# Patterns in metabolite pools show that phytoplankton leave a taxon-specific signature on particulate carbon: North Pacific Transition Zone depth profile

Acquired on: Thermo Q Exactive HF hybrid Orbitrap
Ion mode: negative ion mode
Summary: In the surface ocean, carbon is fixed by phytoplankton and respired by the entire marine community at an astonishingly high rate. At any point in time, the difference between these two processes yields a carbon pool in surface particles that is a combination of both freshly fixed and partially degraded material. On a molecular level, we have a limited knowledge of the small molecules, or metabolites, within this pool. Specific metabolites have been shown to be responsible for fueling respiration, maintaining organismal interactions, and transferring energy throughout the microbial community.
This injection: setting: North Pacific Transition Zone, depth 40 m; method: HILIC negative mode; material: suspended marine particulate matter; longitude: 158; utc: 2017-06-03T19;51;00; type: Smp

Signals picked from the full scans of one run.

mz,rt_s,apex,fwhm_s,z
124.991,184,1.1e6,11,-
121.029,185,6.7e5,33,-
83.024,185,8.1e5,4,-
114.935,191,3.3e6,15,1
60.870,193,8.6e5,5,-
116.934,195,1.6e6,25,-
123.901,196,5.8e5,82,-
106.040,203,4.5e6,4,-
83.024,203,1.6e6,4,-
107.035,203,9.6e5,4,-
109.040,203,7.6e5,4,-
60.967,205,9.8e5,4,-
60.983,206,1.1e6,11,-
61.001,210,1.3e6,132,-
201.124,211,4.9e5,16,-
196.910,213,1.0e6,11,-
87.044,214,5.2e5,131,-
60.870,218,7.9e5,8,-
114.935,218,5.0e5,16,-
61.017,219,6.9e5,8,-
83.024,223,6.1e5,13,-
60.983,233,7.7e5,11,-
106.040,234,2.5e6,6,-
107.035,234,5.9e5,7,-
60.870,238,8.2e5,17,-
60.983,239,1.1e6,16,-
61.001,246,8.3e5,10,-
60.870,248,8.0e5,8,-
61.017,249,6.4e5,10,-
106.040,254,2.3e6,8,-
107.035,254,6.2e5,6,-
110.975,256,5.4e5,12,-
60.983,258,1.1e6,19,-
60.870,260,7.2e5,6,-
106.040,264,2.6e6,4,-
61.001,264,6.4e5,8,-
83.024,264,6.4e5,4,-
107.035,264,6.2e5,4,-
109.040,264,5.0e5,4,-
60.967,270,9.0e5,15,-
106.040,273,1.6e6,7,-
83.024,273,1.1e6,4,-
103.039,277,1.6e6,76,-
60.983,277,1.2e6,13,-
60.870,279,8.4e5,8,-
134.046,281,2.0e6,31,-
106.040,282,1.9e6,8,-
60.983,282,1.0e6,6,-
83.024,282,9.1e5,7,-
109.040,282,5.0e5,8,-
60.967,287,8.2e5,12,-
60.983,288,1.2e6,5,-
60.870,289,6.0e5,5,-
60.870,292,7.1e5,7,-
87.044,293,6.1e5,110,-
60.983,294,9.7e5,11,-
248.974,297,1.6e7,218,1
83.024,298,1.1e6,4,-
106.040,299,1.8e6,6,-
60.983,306,1.1e6,7,-
168.050,306,5.7e5,519,-
94.980,307,1.6e6,85,-
60.870,307,6.4e5,4,-
126.904,313,2.1e7,9,-
106.040,313,1.1e6,9,-
188.905,314,9.6e5,9,-
316.740,318,5.4e5,10,-
61.002,320,6.6e5,6,-
60.983,321,1.2e6,14,-
215.838,321,5.6e5,7,-
61.987,323,2.3e7,13,-
71.013,324,2.1e6,41,-
60.967,326,1.1e6,9,-
339.905,329,1.5e6,92,-
96.959,329,1.0e6,148,-
91.039,329,5.5e5,15,-
60.983,331,1.2e6,18,-
61.017,331,5.2e5,15,-
61.002,331,5.5e5,4,-
203.869,333,3.3e6,13,1
214.833,333,1.1e6,17,-
123.901,333,9.7e5,40,-
212.835,333,9.4e5,17,-
426.839,333,9.2e5,20,-
428.838,333,8.6e5,21,-
296.799,333,5.5e5,9,-
194.868,333,4.9e5,16,-
114.935,334,1.2e7,16,1
294.800,334,1.2e6,11,-
207.865,334,8.2e5,12,-
292.802,334,7.8e5,13,-
130.930,334,5.9e5,13,-
303.766,335,5.5e5,13,-
337.907,336,3.3e6,92,-
60.870,336,7.6e5,26,-
172.007,337,8.5e5,16,-
60.967,339,1.2e6,5,-
136.040,340,1.0e6,22,-
61.017,340,9.9e5,5,-
106.040,342,2.0e6,5,-
83.024,343,9.7e5,5,-
107.035,343,5.4e5,4,-
109.040,343,5.2e5,4,-
179.087,344,2.7e6,24,1
116.934,344,2.6e6,23,-
61.001,344,1.2e6,13,-
60.983,349,9.6e5,15,-
243.063,353,6.0e5,25,-
164.071,357,1.6e6,28,1
106.040,360,3.9e6,3,-
83.024,360,1.5e6,4,-
107.035,360,8.7e5,3,-
109.040,360,6.3e5,5,-
132.056,360,5.7e5,6,-
103.039,362,1.6e6,200,-
60.983,371,1.1e6,22,-
237.125,371,7.7e5,103,-
115.076,374,5.8e5,197,-
60.983,375,1.0e6,9,-
60.967,378,1.3e6,7,-
61.017,379,1.1e6,6,-
61.017,381,6.2e5,10,-
106.040,383,2.0e6,5,-
83.024,383,8.2e5,14,-
107.035,383,5.7e5,5,-
60.983,387,1.1e6,10,-
89.023,391,5.3e5,16,-
60.967,396,9.4e5,17,-
60.870,398,7.6e5,10,-
83.024,399,1.1e6,4,-
109.040,399,7.4e5,4,-
107.035,399,7.0e5,5,-
114.935,400,1.9e6,4,-
60.983,400,1.1e6,9,-
60.983,403,1.1e6,4,-
135.031,403,7.0e5,26,-
94.980,405,8.4e6,34,-
114.935,408,2.2e6,11,-
87.044,416,5.3e5,54,-
61.017,418,7.2e5,8,-
283.131,418,6.0e5,23,-
152.002,418,5.5e5,16,-
170.996,418,5.0e5,39,-
130.087,420,4.1e6,20,1
114.935,422,2.1e6,28,-
60.983,427,1.1e6,10,-
106.040,431,2.3e6,9,-
83.024,434,7.8e5,6,-
106.040,442,2.7e6,4,-
107.035,442,7.8e5,5,-
60.870,442,6.5e5,15,-
169.098,444,5.7e5,19,-
60.008,446,3.3e6,116,-
114.935,446,2.1e6,6,-
167.057,447,6.0e5,517,-
60.870,448,6.8e5,10,-
116.071,449,2.0e6,18,-
60.967,449,8.9e5,25,-
123.901,450,9.4e5,70,-
178.072,450,4.2e6,18,-
94.980,452,2.0e6,13,-
148.043,452,7.4e5,8,-
60.983,456,9.7e5,10,-
107.035,458,7.5e5,5,-
109.040,458,7.1e5,11,-
368.070,460,1.1e6,6,-
60.983,461,1.1e6,12,-
124.991,462,3.8e7,43,1
79.956,462,6.1e5,46,-
250.991,462,5.7e5,9,-
114.935,463,1.9e6,43,-
128.034,464,3.5e6,10,1
94.980,464,3.3e6,57,-
106.980,465,5.1e5,23,-
61.996,466,1.0e6,578,-
83.024,466,7.2e5,4,-
336.080,466,5.8e5,49,-
60.984,467,9.5e5,6,-
61.017,467,7.3e5,25,-
62.996,469,8.2e6,580,-
61.017,472,5.2e5,9,-
60.967,475,1.2e6,17,-
61.995,476,1.1e7,581,-
139.016,476,2.2e6,9,-
60.983,476,1.1e6,10,-
203.083,479,6.3e5,13,1
155.001,480,1.1e6,12,-
136.040,481,1.6e6,15,-
132.056,485,4.9e5,9,-
60.992,486,7.5e8,585,-
60.983,488,1.2e6,11,-
61.115,490,9.3e5,20,-
60.870,490,8.8e5,10,-
107.035,491,1.1e6,4,-
60.008,494,3.0e6,11,-
150.041,504,3.0e6,12,-
114.935,505,1.8e6,16,-
60.983,506,1.2e6,13,-
61.002,506,7.3e5,8,-
106.040,509,3.4e6,4,-
